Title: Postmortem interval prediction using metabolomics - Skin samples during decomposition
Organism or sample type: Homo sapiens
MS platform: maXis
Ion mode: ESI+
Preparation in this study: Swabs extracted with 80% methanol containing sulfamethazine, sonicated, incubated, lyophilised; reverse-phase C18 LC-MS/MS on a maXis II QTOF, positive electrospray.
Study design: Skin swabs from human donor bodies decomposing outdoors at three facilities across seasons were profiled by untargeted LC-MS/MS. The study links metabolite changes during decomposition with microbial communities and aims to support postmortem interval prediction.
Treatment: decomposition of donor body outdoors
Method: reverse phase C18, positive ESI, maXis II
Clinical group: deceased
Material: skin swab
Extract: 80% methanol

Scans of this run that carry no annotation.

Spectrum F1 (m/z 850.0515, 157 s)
mz,intensity
162.9823,115
232.9242,115
317.9237,94
320.8887,99
388.9751,121
440.0133,132
675.9365,102
808.0021,999
808.9557,125
809.0186,141

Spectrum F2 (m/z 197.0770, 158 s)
mz,intensity
196.1045,115
196.8261,93
197.0798,999
197.3459,127

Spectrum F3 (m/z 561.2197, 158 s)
mz,intensity
213.0424,115
214.0394,45
231.0476,133
249.0551,196
387.0535,151
387.1284,999
388.1259,240
405.0781,48
405.1446,92
459.1925,44

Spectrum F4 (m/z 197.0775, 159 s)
mz,intensity
169.0450,119
197.0786,999

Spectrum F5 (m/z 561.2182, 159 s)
mz,intensity
213.0171,212
213.0437,186
231.0557,251
249.0631,303
337.1034,722
337.1596,196
387.0858,408
387.1305,999
389.7413,207
527.1653,191

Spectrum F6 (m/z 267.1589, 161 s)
mz,intensity
187.0863,493
216.0828,873
222.0341,468
225.1127,582
225.1317,784
230.8439,417
249.1454,771
250.1119,999

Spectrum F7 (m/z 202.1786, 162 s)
mz,intensity
115.0715,54
143.0749,134
143.1095,311
184.1362,28
202.1777,999

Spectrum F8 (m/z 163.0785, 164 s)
mz,intensity
104.9993,71
106.0351,172
106.0779,50
163.0760,999

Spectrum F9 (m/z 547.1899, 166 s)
mz,intensity
166.0550,84
196.1071,88
233.0785,161
258.0533,120
287.0582,96
299.1506,106
305.1718,135
337.0211,175
337.1042,999
338.1044,361

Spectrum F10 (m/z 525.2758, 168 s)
mz,intensity
219.0929,913
228.0568,927
249.0605,999
253.0163,613
267.1332,813
311.2470,728
317.0642,642
365.1479,642
523.1906,713
523.2307,913

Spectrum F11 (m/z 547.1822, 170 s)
mz,intensity
152.0491,160
177.0713,157
233.0627,165
233.0849,162
293.1371,162
297.1299,133
301.2059,180
323.1522,149
337.1070,999
376.0891,131

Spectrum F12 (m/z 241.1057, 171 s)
mz,intensity
160.9926,139
163.0733,174
165.0935,174
177.0883,150
196.1047,115
207.1012,238
208.1437,115
223.1183,93
225.0966,91
241.1017,999

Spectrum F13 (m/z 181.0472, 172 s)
mz,intensity
99.0468,930
108.0222,861
113.9569,999
121.1046,706

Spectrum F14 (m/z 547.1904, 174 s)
mz,intensity
89.0593,370
115.9666,256
233.0855,439
246.1341,227
308.1520,244
337.1051,999
338.1083,503
368.2253,227
379.0437,219
515.1374,280

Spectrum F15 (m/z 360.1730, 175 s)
mz,intensity
105.0383,178
137.0500,147
159.0733,188
163.0733,999
167.0702,133
237.0985,155
285.2905,133
315.0481,138
342.2160,133
343.1285,152

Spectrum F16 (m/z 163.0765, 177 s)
mz,intensity
105.0340,999
106.0375,353
107.0689,463

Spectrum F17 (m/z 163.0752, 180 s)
mz,intensity
105.0055,177
105.0410,211
106.0313,173
163.0790,999

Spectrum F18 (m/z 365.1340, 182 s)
mz,intensity
118.0755,74
159.1183,88
179.1092,39
187.0951,36
191.1003,54
257.0468,56
275.1718,47
301.1583,41
349.2109,37
365.1298,999

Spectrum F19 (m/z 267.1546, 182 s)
mz,intensity
119.0915,149
127.0425,180
167.0963,244
169.0527,180
191.1094,149
209.1098,146
231.0886,149
231.1363,139
251.1605,136
267.1528,999

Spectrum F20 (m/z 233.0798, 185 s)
mz,intensity
161.0961,451
190.0636,486
199.1250,124
215.1226,999

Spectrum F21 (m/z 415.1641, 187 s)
mz,intensity
165.0897,250
209.0450,108
211.0956,313
227.0581,309
229.1048,375
245.0676,564
263.0792,586
377.2819,118
395.2237,150
415.1636,999

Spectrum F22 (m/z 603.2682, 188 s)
mz,intensity
181.0468,178
241.0743,168
245.0710,247
263.0686,240
329.1472,128
337.1135,187
401.1620,185
415.1648,999
416.1653,228
433.1842,183

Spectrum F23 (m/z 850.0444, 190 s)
mz,intensity
97.0722,87
227.9034,91
297.1260,90
359.9494,114
432.9105,93
636.3232,99
675.9869,161
807.8669,132
807.9957,999
808.9972,290

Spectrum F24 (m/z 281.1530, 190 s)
mz,intensity
107.0478,999
112.0514,253
133.0469,524
133.0668,343
135.0815,332
147.0838,336
161.0886,592
172.9973,313
262.0992,222
263.2484,430

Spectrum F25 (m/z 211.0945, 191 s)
mz,intensity
79.0546,328
98.9892,290
105.0242,348
111.0400,319
113.0822,304
121.0961,290
149.0561,999
150.0441,294
164.1138,555
211.0939,695

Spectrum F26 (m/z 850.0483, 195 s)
mz,intensity
185.9501,114
227.9324,108
320.9179,120
563.9650,90
675.9811,144
807.8606,115
808.0076,999
808.9609,252
809.0125,172
850.0417,252

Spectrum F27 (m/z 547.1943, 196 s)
mz,intensity
181.0548,160
233.0788,189
234.0841,73
267.0523,40
325.0699,42
327.1160,44
337.0441,127
337.1027,999
337.1670,39
338.1055,218

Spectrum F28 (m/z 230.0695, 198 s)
mz,intensity
105.0355,999
149.0547,257
150.0621,255
160.9972,179
163.0331,132
179.0039,143
180.0092,133
181.0396,223
197.0113,235
215.0220,600

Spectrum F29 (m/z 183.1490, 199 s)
mz,intensity
98.0548,154
131.9347,105
143.0887,93
156.1403,999
157.1390,105
159.9784,121
165.0788,95
166.0649,131
177.9854,113
183.1463,817

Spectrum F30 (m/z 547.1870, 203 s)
mz,intensity
233.0662,111
237.0979,18
264.1593,19
337.0108,58
337.1037,999
337.1932,19
338.0663,26
338.1050,164
339.1102,39
530.1413,18

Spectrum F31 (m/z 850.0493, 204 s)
mz,intensity
178.0788,75
279.0950,75
299.9188,103
519.1375,76
675.9167,82
675.9614,189
807.8834,121
807.9994,999
808.9973,123
850.0529,424

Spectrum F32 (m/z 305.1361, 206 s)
mz,intensity
158.0428,101
163.1136,191
192.1525,162
195.0805,136
215.0386,107
257.1053,78
263.1226,144
288.1934,43
305.1364,999

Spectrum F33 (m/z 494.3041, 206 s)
mz,intensity
133.0831,999
137.0611,233
177.1166,785
239.1466,227
265.1607,341
281.1253,306
322.2060,220
371.2239,214
381.2375,223
492.3556,211

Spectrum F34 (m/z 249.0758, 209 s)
mz,intensity
129.0527,859
162.9666,364
174.9968,317
192.9842,271
225.0414,345
230.1444,738
249.0773,999

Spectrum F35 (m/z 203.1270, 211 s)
mz,intensity
93.0551,276
115.0822,362
119.0401,496
139.1022,999
159.1114,386
160.9983,245
163.0714,484
186.9957,257

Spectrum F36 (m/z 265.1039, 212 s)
mz,intensity
93.0695,940
127.1141,642
163.0549,857
164.0196,999
173.1299,833
206.0352,642
247.0633,678
247.1614,750
247.2381,868
263.0798,857

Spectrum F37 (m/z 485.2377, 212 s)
mz,intensity
225.1074,623
241.0720,237
243.0798,287
243.1223,999
244.0892,247
268.1743,181
305.1394,228
465.2409,169
483.1973,181
483.2541,263

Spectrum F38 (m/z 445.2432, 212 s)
mz,intensity
153.0923,169
165.0717,145
203.1361,275
207.1356,142
233.0708,999
243.1122,198
244.1314,186
277.0821,147
303.2132,145
320.0821,157

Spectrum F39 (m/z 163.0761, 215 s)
mz,intensity
163.0089,146
163.0772,999
163.4041,109

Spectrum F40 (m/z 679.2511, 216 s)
mz,intensity
251.0657,44
267.0435,44
297.1864,45
337.1049,592
338.1130,129
347.2273,46
357.1668,54
365.1372,999
366.1349,266
386.1580,49

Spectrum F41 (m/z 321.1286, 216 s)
mz,intensity
114.9569,156
139.0766,174
193.0819,193
216.1221,128
224.0563,252
234.1221,131
277.1097,128
287.1704,134
303.1666,140
321.1326,999

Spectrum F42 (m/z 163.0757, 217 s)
mz,intensity
105.0342,443
108.7361,30
163.0779,999

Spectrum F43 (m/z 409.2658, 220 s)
mz,intensity
132.0964,211
219.1377,211
237.1613,357
243.0971,223
251.1402,261
365.0977,254
375.1913,215
379.2200,246
407.0719,234
407.2093,999

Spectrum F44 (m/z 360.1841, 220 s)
mz,intensity
91.0568,147
100.0389,197
105.0367,254
163.0754,999
165.1288,171
173.1174,173
181.0460,135
182.0252,152
207.1015,142
299.1748,128

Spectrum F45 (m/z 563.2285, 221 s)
mz,intensity
149.0623,27
201.1361,26
215.0405,33
229.1066,27
249.0704,30
249.1092,113
301.0982,46
337.1056,999
338.0566,31
338.1053,156

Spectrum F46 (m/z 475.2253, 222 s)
mz,intensity
89.0535,216
162.1248,151
227.1266,153
227.1702,156
233.0790,153
249.0384,160
249.1107,999
283.0857,172
316.2133,139
472.1736,218

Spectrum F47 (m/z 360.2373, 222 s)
mz,intensity
99.0797,242
135.1127,190
139.0732,98
163.0302,101
163.0755,999
164.0814,95
176.1385,96
189.0893,90
237.1708,105
294.1658,95

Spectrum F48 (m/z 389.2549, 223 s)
mz,intensity
149.0253,252
170.1530,154
171.1088,156
195.1284,148
199.0549,132
205.1013,163
207.1010,126
233.1391,130
313.1282,119
389.2531,999

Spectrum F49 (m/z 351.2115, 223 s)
mz,intensity
99.0777,851
133.0851,814
239.1846,888
262.1361,764
274.0525,678
277.1614,999
287.1516,690
291.1270,950
320.7723,690
349.1762,913

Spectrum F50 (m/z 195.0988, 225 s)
mz,intensity
93.0713,87
139.0668,52
152.0445,56
163.0414,113
164.0348,38
172.9532,44
177.0548,41
177.0887,53
195.0967,999

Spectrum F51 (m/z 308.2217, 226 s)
mz,intensity
99.0420,223
125.0820,270
175.1374,251
183.0759,223
236.2074,223
262.1239,239
283.0287,219
290.1911,357
292.2353,223
308.2172,999

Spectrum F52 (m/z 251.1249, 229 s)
mz,intensity
149.1230,132
191.0586,86
217.1176,127
232.1284,42
235.0952,130
235.1380,189
235.1648,106
245.1203,117
249.1458,161
251.1251,999

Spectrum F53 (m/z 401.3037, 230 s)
mz,intensity
102.0546,534
130.0481,999
148.0536,554
163.0609,529
198.0121,285
328.1724,300
345.2358,305
381.2647,285
381.3030,310
399.2764,350

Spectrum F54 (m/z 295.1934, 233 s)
mz,intensity
175.1044,340
186.1048,251
189.1186,443
209.1112,390
234.2056,269
252.0990,269
261.2179,255
277.1535,327
277.2159,999
291.1028,251

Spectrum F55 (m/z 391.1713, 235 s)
mz,intensity
104.1099,573
129.0790,547
157.0894,608
191.1078,625
217.1460,738
245.1276,573
246.1313,617
372.1462,565
373.2417,860
389.2065,999

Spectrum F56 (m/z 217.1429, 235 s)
mz,intensity
105.0357,153
109.1014,88
135.1135,136
153.1280,88
180.1423,65
181.0853,66
188.1030,63
199.1375,80
217.1407,999

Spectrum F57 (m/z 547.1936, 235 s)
mz,intensity
132.0990,41
149.0618,35
181.0434,49
202.1336,38
233.0433,37
233.0782,107
337.0277,69
337.1033,999
338.1125,169
510.8548,41

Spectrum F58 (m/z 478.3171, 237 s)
mz,intensity
163.0765,422
168.0503,145
187.1197,145
221.1438,147
326.2093,162
363.2122,141
460.1558,143
460.2457,160
461.2994,172
478.3242,999

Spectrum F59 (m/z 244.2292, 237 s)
mz,intensity
111.1218,84
133.0839,82
141.0920,100
191.1664,59
197.0130,65
209.1499,82
225.1592,111
244.2263,999

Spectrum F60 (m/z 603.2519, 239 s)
mz,intensity
163.0527,63
243.0904,97
261.1069,346
323.1637,65
365.0823,112
365.1379,999
366.1058,107
366.1352,326
501.2543,75
601.3629,78

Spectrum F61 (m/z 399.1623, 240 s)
mz,intensity
149.0502,999
150.0662,439
154.1305,340
161.0565,379
189.0793,538
197.0071,357
233.0626,340
233.1052,516
337.1154,340
341.2052,368

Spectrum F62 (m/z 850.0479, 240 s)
mz,intensity
141.0920,76
159.0799,105
177.0863,109
278.0735,76
319.9290,85
675.9761,140
676.9717,90
808.0018,999
808.9964,226
850.0441,473

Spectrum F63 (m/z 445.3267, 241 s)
mz,intensity
132.1061,171
142.1480,166
145.0966,164
206.0641,164
233.0806,279
234.0880,164
240.1758,164
317.1609,171
326.2836,159
445.3260,999

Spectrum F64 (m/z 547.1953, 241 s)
mz,intensity
226.1645,186
233.0747,226
235.0725,206
250.1106,251
311.1586,220
337.0552,240
337.1097,999
338.1030,737
338.1462,195
545.2899,189

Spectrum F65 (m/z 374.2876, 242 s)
mz,intensity
149.0654,712
160.9862,315
171.0612,330
191.0731,296
201.1631,344
240.1666,296
258.1051,296
261.1082,445
355.3020,296
374.2882,999

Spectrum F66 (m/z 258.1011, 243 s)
mz,intensity
105.0338,999
160.9924,241
163.0788,768
164.0798,833
178.9888,197
180.0029,147
197.0126,646
215.0219,492
240.1165,202
258.0986,761

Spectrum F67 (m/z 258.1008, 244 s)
mz,intensity
105.0352,453
163.0717,852
164.0610,275
164.0805,999
196.9837,368
197.0051,833
215.0154,503
240.1297,260
256.2821,260
258.1010,542

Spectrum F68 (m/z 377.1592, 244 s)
mz,intensity
93.0672,335
105.0321,303
118.0717,307
149.0659,999
150.0702,344
151.1171,271
223.0881,294
247.1996,258
356.1495,298
375.1562,353

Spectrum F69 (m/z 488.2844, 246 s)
mz,intensity
127.0707,164
143.1084,153
172.1330,172
261.0751,313
261.1025,490
316.1681,250
357.1934,153
468.3143,153
486.3572,230
488.2879,999

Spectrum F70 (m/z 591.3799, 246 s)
mz,intensity
133.0908,123
162.0768,125
278.1705,178
278.1924,204
351.2121,248
507.3204,148
537.3408,225
555.3510,145
573.3685,203
591.3855,999

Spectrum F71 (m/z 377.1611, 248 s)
mz,intensity
149.0489,160
149.0621,128
160.9893,164
175.1082,131
176.1688,128
179.0025,181
237.0254,176
258.0982,999
295.0769,237
314.1037,147

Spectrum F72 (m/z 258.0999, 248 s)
mz,intensity
160.9901,268
163.0701,329
178.9975,219
197.0063,318
212.1995,160
215.0275,184
240.1338,222
240.1955,999
241.1941,250
258.1037,251

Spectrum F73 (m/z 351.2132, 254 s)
mz,intensity
157.0897,753
163.1115,931
164.0728,657
207.0995,684
215.0306,794
299.1723,753
328.9991,999
334.1097,643
349.2159,726
349.2454,726

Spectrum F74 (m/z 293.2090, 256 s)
mz,intensity
95.0330,256
109.0857,231
175.1093,345
175.1449,281
178.1191,235
235.1358,295
257.1836,256
275.1646,416
275.2066,999
279.1115,291

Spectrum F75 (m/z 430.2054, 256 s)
mz,intensity
105.0363,211
149.0633,626
193.0852,206
203.0912,460
235.0948,217
235.1329,999
245.1409,182
295.1641,436
355.1667,272
413.2032,264

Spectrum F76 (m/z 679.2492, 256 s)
mz,intensity
123.0804,78
163.0726,63
337.1085,469
338.1141,68
349.2001,66
351.2097,184
365.0795,127
365.1378,999
366.1315,296
438.1898,73

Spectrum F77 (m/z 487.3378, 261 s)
mz,intensity
172.1343,414
227.1244,431
228.1311,299
245.1383,448
283.1792,393
337.1053,299
347.1295,329
471.2525,999
485.3519,337
487.3305,418

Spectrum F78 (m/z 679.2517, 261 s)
mz,intensity
336.1909,65
337.1017,544
338.1054,65
349.1931,62
351.2127,73
365.0666,101
365.1337,999
366.1386,410
367.2124,120
443.1712,85

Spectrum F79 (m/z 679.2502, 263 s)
mz,intensity
267.1334,54
337.1008,634
338.1034,54
351.2165,204
363.1687,57
365.1323,999
366.1035,84
366.1414,223
367.1556,95
385.1800,50

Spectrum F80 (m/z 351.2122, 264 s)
mz,intensity
191.1012,56
211.1482,57
225.1768,54
249.0919,54
315.1771,80
333.3072,89
334.2116,51
349.1278,108
349.1996,224
351.2118,999

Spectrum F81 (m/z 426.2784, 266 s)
mz,intensity
130.0379,347
148.0577,999
163.0749,305
165.1202,256
173.1201,260
183.1161,241
227.1327,275
261.1111,241
411.2129,245
424.2633,426

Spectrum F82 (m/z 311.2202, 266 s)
mz,intensity
147.0845,199
153.0891,260
163.1108,308
197.1165,197
275.2148,417
293.1777,197
293.2130,999
294.2244,215
309.1872,210
311.2244,470

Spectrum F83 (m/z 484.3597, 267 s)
mz,intensity
91.0537,236
130.0369,224
267.2047,250
277.9588,230
295.2377,200
329.1623,197
356.2480,233
482.1959,218
482.2779,280
484.3666,999

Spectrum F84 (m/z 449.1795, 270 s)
mz,intensity
141.1588,126
147.0313,126
215.1393,132
276.1570,173
276.1983,348
301.1390,130
429.2239,148
447.2047,146
447.2439,159
449.1768,999

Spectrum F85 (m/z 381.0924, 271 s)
mz,intensity
97.1000,97
107.0872,127
148.0650,119
233.0745,193
270.1870,102
365.1421,99
379.1820,111
379.2051,129
379.2570,125
381.0945,999

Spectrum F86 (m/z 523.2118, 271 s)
mz,intensity
139.0600,164
143.0900,199
160.0946,168
290.2041,151
337.1114,195
463.1972,258
498.4792,151
506.2727,141
521.4697,145
523.2183,999

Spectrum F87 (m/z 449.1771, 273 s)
mz,intensity
260.1520,89
287.1139,92
290.2010,89
327.2174,82
371.1737,89
376.1879,83
408.0448,98
413.1710,95
447.3289,135
449.1749,999

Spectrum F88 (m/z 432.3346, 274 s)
mz,intensity
132.0665,548
132.1003,185
163.0743,221
189.1047,241
233.0532,230
414.2180,291
414.3242,999
430.2219,282
430.2874,584
430.3619,213

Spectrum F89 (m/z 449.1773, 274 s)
mz,intensity
149.0520,624
217.1480,534
227.1169,485
241.1389,999
281.1095,425
343.1078,415
429.2648,964
429.3348,404
446.3278,749
447.3264,425

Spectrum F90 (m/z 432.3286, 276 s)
mz,intensity
149.0643,121
168.1563,107
173.1248,112
233.0720,158
344.9802,120
385.1635,107
414.3224,778
429.1915,107
430.3290,149
432.3326,999

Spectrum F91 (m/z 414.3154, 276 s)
mz,intensity
121.0739,63
175.1472,70
209.1015,64
217.1947,107
269.2265,67
293.2123,102
379.3008,89
394.1964,70
412.2604,84
414.3174,999

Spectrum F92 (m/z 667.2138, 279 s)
mz,intensity
337.0733,273
337.1044,512
351.1718,285
351.2014,999
352.2053,357
353.1006,847
353.2257,586
354.0942,298
665.2791,344
665.4136,329

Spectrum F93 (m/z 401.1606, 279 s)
mz,intensity
163.0762,746
191.0723,848
193.1301,848
209.1481,848
227.0920,835
247.0965,936
343.1394,848
345.2052,759
359.2166,974
365.1923,999

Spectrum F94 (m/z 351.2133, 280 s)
mz,intensity
107.0854,215
116.8809,218
121.1048,231
127.0961,218
203.0953,228
277.1053,245
315.2760,332
335.2090,379
349.2010,496
351.2099,999

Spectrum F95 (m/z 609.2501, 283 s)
mz,intensity
295.1471,114
300.2892,393
309.1348,93
337.0819,146
338.1024,89
429.1678,99
489.1799,203
549.2263,332
607.3976,96
609.2449,999

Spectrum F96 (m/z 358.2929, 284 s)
mz,intensity
143.0848,56
149.0597,78
161.1106,58
163.0786,76
204.1027,57
222.1139,124
235.1549,54
243.1193,78
319.1671,57
358.2890,999

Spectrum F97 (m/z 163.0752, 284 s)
mz,intensity
105.0337,472
163.0743,999

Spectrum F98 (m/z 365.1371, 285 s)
mz,intensity
123.0561,38
131.0716,42
169.1005,32
205.0827,30
243.0790,41
300.1303,36
348.1662,32
363.2313,33
363.3008,37
365.1343,999

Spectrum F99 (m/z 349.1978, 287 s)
mz,intensity
141.0907,49
151.1483,52
177.1162,58
187.1290,50
273.2012,47
315.1968,65
331.0320,49
331.2758,51
333.2881,112
349.1927,999

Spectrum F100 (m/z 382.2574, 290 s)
mz,intensity
91.0570,105
102.0531,228
109.1014,98
130.0517,550
148.0618,854
217.1949,297
235.1995,163
364.2384,197
365.2354,116
382.2524,999

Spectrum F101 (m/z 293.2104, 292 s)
mz,intensity
93.0654,146
105.0683,134
147.1179,131
161.0915,128
177.1265,208
191.1426,211
257.1810,139
275.1960,999
276.1760,131
276.2064,262

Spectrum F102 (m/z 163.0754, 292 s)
mz,intensity
81.0648,141
104.9981,244
105.0315,999
106.0255,78
135.0533,317

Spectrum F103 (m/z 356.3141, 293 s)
mz,intensity
97.0290,223
111.0430,223
154.1157,197
163.1171,220
177.0808,197
188.1328,230
243.1059,210
251.1275,236
261.0648,207
356.3115,999

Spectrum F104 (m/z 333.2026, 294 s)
mz,intensity
149.0148,105
149.0609,787
173.1088,89
233.2153,157
234.2445,86
279.2301,225
295.2249,95
305.1119,110
313.2373,89
333.2017,999

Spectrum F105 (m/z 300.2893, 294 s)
mz,intensity
82.0763,535
144.0996,485
163.1457,442
258.2442,371
262.2281,385
263.1765,471
280.2329,999
281.2342,450
283.1907,364
298.2441,671

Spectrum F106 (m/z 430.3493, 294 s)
mz,intensity
90.0587,124
125.0564,135
130.0811,161
132.8292,129
156.1595,120
163.0803,160
280.1923,138
412.3407,779
428.3765,129
430.3474,999

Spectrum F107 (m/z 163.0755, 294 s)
mz,intensity
105.0321,603
139.9788,166
163.0726,999

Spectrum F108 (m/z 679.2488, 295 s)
mz,intensity
337.1035,570
337.2102,66
338.1029,72
351.2261,152
363.2161,59
365.1339,999
365.1876,104
366.1383,230
367.1302,93
367.2153,160

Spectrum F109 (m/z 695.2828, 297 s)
mz,intensity
169.1033,117
253.1568,139
349.2010,108
379.2117,114
381.1723,108
515.2162,207
575.2450,190
635.2536,235
636.2679,143
695.2911,999

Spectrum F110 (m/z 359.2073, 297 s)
mz,intensity
99.0870,262
105.0354,419
121.0913,305
163.0491,345
163.0789,999
211.1171,275
255.1459,323
297.2187,284
321.2358,410
341.1821,319

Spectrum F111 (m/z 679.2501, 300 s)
mz,intensity
335.2235,122
337.1008,932
338.1087,119
365.1338,999
366.1155,140
366.1426,346
367.1475,196
367.1978,83
367.2346,78
676.4620,114

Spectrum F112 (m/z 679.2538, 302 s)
mz,intensity
335.1826,65
335.2180,152
337.1030,458
338.0970,150
351.1947,54
363.1896,54
365.1353,999
365.2192,50
366.1402,190
367.1472,49

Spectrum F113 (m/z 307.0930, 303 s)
mz,intensity
96.9995,558
122.0874,558
181.1202,725
193.1271,500
209.1545,578
226.1079,647
245.1926,999
249.1666,509
290.1794,882
291.1687,862

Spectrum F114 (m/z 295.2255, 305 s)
mz,intensity
151.1167,318
181.1270,196
189.1174,198
275.2042,277
277.1526,206
277.2130,999
279.2275,534
293.1822,284
293.2150,287
295.2220,971

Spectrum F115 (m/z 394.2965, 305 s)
mz,intensity
112.0404,541
121.0671,168
221.1023,191
233.0798,180
235.1130,217
243.0641,252
249.0665,209
306.2463,211
377.3235,214
394.2923,999

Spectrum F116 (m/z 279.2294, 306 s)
mz,intensity
95.0845,183
96.0900,170
101.0596,136
135.1078,145
149.1005,114
151.1159,128
163.0736,140
181.1079,115
277.2152,142
279.2263,999

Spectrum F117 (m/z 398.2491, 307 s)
mz,intensity
95.0866,718
102.0545,652
119.0900,817
130.0414,776
148.0600,661
205.1900,941
223.1400,801
231.2205,611
323.1599,628
380.2460,999

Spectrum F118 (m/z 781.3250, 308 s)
mz,intensity
481.2058,124
661.2581,136
662.2755,135
693.9808,121
721.2548,230
721.3065,238
722.2359,121
722.2814,114
778.4613,137
781.3179,999
